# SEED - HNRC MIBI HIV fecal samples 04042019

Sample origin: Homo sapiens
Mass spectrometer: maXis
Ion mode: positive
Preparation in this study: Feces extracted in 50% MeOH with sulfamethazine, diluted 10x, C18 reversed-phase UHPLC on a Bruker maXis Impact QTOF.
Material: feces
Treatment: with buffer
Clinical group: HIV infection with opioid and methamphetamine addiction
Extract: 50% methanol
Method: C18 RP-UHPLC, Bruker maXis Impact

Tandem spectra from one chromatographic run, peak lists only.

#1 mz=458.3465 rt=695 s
peak_list <- data.frame(mz = c(458.3455, 456.2635),
  intensity = c(1000, 21))

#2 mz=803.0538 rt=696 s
peak_list <- data.frame(mz = c(803.0486, 801.5002, 670.4418, 669.4132, 625.3951, 451.2398, 363.1728, 233.1897),
  intensity = c(1000, 460, 25, 18, 18, 21, 18, 36))

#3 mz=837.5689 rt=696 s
peak_list <- data.frame(mz = c(837.5684, 835.5880, 803.0538, 801.4839, 757.4750, 713.4424, 669.4218),
  intensity = c(1000, 27, 26, 30, 80, 44, 54))

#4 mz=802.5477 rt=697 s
peak_list <- data.frame(mz = c(802.5465, 800.0751, 669.4080, 451.2441, 211.1337),
  intensity = c(1000, 33, 25, 25, 26))

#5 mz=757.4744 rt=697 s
peak_list <- data.frame(mz = c(757.4725, 472.3204),
  intensity = c(1000, 28))

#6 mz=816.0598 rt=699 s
peak_list <- data.frame(mz = c(816.0574, 813.6218, 801.5011, 781.0408, 780.5328, 757.4895, 713.4408, 669.4106, 626.3863, 625.3926, 581.3665, 321.2451, 277.2142, 121.0626),
  intensity = c(1000, 17, 23, 27, 21, 17, 26, 25, 18, 19, 15, 18, 24, 16))

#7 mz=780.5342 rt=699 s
peak_list <- data.frame(mz = c(780.5359, 778.5553, 758.4655, 757.4705, 714.4512, 713.4426, 669.4182, 627.3980, 626.4062, 625.3945, 495.2506, 278.2184, 277.2162, 147.0847),
  intensity = c(1000, 17, 22, 31, 25, 48, 21, 15, 16, 28, 20, 14, 22, 14))

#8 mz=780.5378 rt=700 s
peak_list <- data.frame(mz = c(780.5359, 757.4728, 714.4470, 713.4394, 625.3984, 581.3585, 570.0992, 407.2051, 357.0670, 355.0695, 282.1842, 277.2175, 233.1913),
  intensity = c(1000, 28, 25, 48, 31, 21, 21, 20, 19, 22, 28, 62, 33))

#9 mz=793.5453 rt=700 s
peak_list <- data.frame(mz = c(793.5436, 791.5524, 791.0572, 790.2862, 757.4669, 714.4459, 713.4497, 669.4207, 625.3863, 581.3743, 451.2292, 277.2178, 233.1890, 133.0865),
  intensity = c(1000, 17, 23, 12, 19, 19, 40, 24, 19, 14, 18, 29, 23, 21))

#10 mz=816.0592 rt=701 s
peak_list <- data.frame(mz = c(816.0578, 813.5769, 812.8877, 781.0569, 669.4064, 625.3992, 165.0902, 133.0850),
  intensity = c(1000, 26, 33, 38, 29, 29, 38, 24))

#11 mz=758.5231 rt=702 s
peak_list <- data.frame(mz = c(758.5212, 757.0080, 756.6034, 755.6008, 713.4415, 670.4176, 669.4183, 626.3884, 625.3912, 581.3643, 451.2371, 331.1706, 277.2172, 233.1892),
  intensity = c(1000, 26, 38, 19, 18, 21, 25, 17, 50, 18, 16, 15, 27, 22))

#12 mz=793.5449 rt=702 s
peak_list <- data.frame(mz = c(793.5443, 791.0734, 757.4713, 714.4431, 713.4509, 670.4175, 669.4196, 625.3892, 537.3378, 451.2409, 233.1933),
  intensity = c(1000, 15, 16, 13, 29, 26, 18, 25, 17, 18, 17))

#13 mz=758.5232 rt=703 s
peak_list <- data.frame(mz = c(758.5237, 756.5889, 756.5467, 713.4312, 669.4156, 625.4185, 625.3798, 581.3758, 537.3422, 473.3300, 451.2288, 233.1932, 89.0600),
  intensity = c(1000, 19, 15, 11, 17, 12, 12, 21, 19, 13, 13, 23, 16))

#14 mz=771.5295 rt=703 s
peak_list <- data.frame(mz = c(771.5292, 769.5391, 769.0443, 768.2690, 757.4800, 714.4442, 713.4413, 669.4295, 625.3892, 581.3754, 495.2588, 451.2307, 407.2011, 233.1933),
  intensity = c(1000, 15, 22, 19, 14, 18, 27, 43, 56, 29, 18, 22, 19, 30))

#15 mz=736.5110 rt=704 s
peak_list <- data.frame(mz = c(736.5105, 733.5220, 669.4163, 625.4023, 474.3369, 233.1842),
  intensity = c(1000, 33, 71, 37, 26, 22))

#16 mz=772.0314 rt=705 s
peak_list <- data.frame(mz = c(772.0325, 769.5685, 768.7810, 768.5288, 758.4776, 757.4726, 737.0044, 736.5117, 713.4480, 669.4043, 625.4026, 407.2090, 203.1126),
  intensity = c(1000, 16, 11, 20, 13, 21, 17, 24, 20, 19, 22, 13, 13))

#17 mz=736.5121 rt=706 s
peak_list <- data.frame(mz = c(736.5099, 734.5322, 732.8931, 713.4448, 670.4131, 669.4266, 625.3820, 582.3699, 581.3632, 537.3389, 495.2446, 451.2304, 278.2258, 277.2170),
  intensity = c(1000, 19, 16, 28, 38, 60, 23, 18, 25, 19, 19, 27, 16, 37))

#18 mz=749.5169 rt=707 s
peak_list <- data.frame(mz = c(749.5171, 747.5792, 746.7590, 746.5030, 714.4479, 713.4554, 670.4387, 669.4276, 625.3956, 582.3818, 581.3626, 537.3355, 277.2173, 233.1940),
  intensity = c(1000, 10, 11, 18, 10, 19, 10, 46, 32, 11, 30, 13, 29, 14))

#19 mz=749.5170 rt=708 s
peak_list <- data.frame(mz = c(749.5191, 746.2712, 714.4877, 713.4498, 670.4096, 669.4224, 626.3946, 625.3819, 581.3730, 537.3428, 495.2505, 451.2359, 277.2127),
  intensity = c(1000, 11, 11, 26, 19, 39, 22, 24, 25, 10, 8, 13, 17))

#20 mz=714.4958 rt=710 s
peak_list <- data.frame(mz = c(714.4950, 670.4144, 669.4216, 625.3957, 581.3622, 537.3417, 277.2140),
  intensity = c(1000, 17, 32, 29, 35, 18, 23))

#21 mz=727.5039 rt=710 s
peak_list <- data.frame(mz = c(727.5040, 686.4390, 685.4441, 669.4214, 625.3929, 581.3710, 474.3377, 277.2121, 255.2139, 254.2129, 165.0918),
  intensity = c(1000, 17, 41, 48, 44, 26, 19, 15, 30, 152, 22))

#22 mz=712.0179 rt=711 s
peak_list <- data.frame(mz = c(710.2414, 710.1088, 709.9822, 709.4926, 709.1688, 670.4326, 669.4252, 658.4422, 625.3910, 581.3637, 493.3089, 277.2150, 233.1917, 89.0613),
  intensity = c(367, 234, 1000, 275, 338, 228, 437, 249, 223, 249, 251, 240, 428, 382))

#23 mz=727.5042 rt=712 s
peak_list <- data.frame(mz = c(727.5035, 713.4498, 685.4344, 671.4424, 669.4224, 625.3936, 581.3719, 537.3504, 495.2648, 474.3431, 277.2171, 255.2142, 254.2106, 233.1904),
  intensity = c(1000, 16, 30, 14, 24, 24, 39, 15, 13, 15, 13, 20, 68, 17))

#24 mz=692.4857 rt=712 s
peak_list <- data.frame(mz = c(692.4812, 690.5012, 626.3920, 625.3963, 537.3364, 465.3734, 434.3074, 321.2462, 233.1940),
  intensity = c(1000, 39, 50, 104, 50, 38, 47, 46, 36))

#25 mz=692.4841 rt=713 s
peak_list <- data.frame(mz = c(692.4821, 690.6738, 634.6454, 626.3957, 625.3965, 581.3587, 465.3761, 434.3035, 432.3031, 321.2440, 277.2157),
  intensity = c(1000, 23, 22, 36, 71, 22, 24, 20, 21, 47, 25))

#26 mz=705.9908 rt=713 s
peak_list <- data.frame(mz = c(705.9908, 669.4241, 625.3925, 537.3388, 357.0708, 233.1919, 133.0850),
  intensity = c(1000, 47, 51, 51, 54, 91, 81))

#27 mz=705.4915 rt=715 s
peak_list <- data.frame(mz = c(705.4908, 703.6030, 626.3942, 625.3922, 581.3661, 537.3413, 447.3567, 277.2170, 165.0946, 133.0845),
  intensity = c(1000, 17, 27, 49, 51, 29, 18, 43, 20, 18))

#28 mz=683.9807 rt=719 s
peak_list <- data.frame(mz = c(683.9810, 625.3842, 581.3671, 537.3470),
  intensity = c(1000, 45, 102, 58))

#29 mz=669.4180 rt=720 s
peak_list <- data.frame(mz = c(669.4184, 265.2523),
  intensity = c(1000, 7))

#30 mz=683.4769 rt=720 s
peak_list <- data.frame(mz = c(683.4778, 493.3154),
  intensity = c(1000, 37))
